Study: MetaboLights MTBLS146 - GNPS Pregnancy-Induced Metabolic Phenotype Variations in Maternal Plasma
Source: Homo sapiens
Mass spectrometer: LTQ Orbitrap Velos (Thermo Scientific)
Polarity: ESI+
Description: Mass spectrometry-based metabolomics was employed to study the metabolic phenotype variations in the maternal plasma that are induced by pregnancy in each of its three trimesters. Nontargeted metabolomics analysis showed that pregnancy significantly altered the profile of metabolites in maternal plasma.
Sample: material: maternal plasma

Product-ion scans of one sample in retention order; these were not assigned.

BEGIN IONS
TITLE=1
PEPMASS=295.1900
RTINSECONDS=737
183.086 27
218.989 5
232.959 100
233.946 4
251.168 8
263.294 12
264.312 5
265.121 10
END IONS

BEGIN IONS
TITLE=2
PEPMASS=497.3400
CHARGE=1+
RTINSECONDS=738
185.188 4
478.669 100
479.518 56
END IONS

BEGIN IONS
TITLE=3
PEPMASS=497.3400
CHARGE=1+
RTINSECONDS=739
185.082 14
479.372 100
480.031 7
END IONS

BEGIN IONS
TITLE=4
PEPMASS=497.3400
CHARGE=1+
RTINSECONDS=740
184.066 100
185.061 8
479.362 94
479.964 5
END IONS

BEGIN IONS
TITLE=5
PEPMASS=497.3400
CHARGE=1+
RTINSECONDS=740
184.074 41
185.025 4
478.426 100
479.324 46
END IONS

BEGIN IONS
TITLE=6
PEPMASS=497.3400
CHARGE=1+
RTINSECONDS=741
185.083 11
479.353 100
END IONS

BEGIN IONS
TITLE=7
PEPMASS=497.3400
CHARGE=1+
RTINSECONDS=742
478.662 100
479.417 36
END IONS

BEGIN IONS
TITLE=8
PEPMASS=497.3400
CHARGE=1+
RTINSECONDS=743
478.661 100
479.417 27
END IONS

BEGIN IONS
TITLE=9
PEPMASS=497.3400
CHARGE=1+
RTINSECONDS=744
478.669 100
479.380 30
END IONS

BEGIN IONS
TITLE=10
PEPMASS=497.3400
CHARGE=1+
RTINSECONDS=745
184.115 100
185.064 9
479.414 83
END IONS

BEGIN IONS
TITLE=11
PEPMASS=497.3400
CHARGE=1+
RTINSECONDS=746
184.107 27
478.653 100
479.413 24
END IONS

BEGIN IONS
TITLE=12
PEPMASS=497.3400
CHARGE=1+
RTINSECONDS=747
478.689 100
479.438 29
END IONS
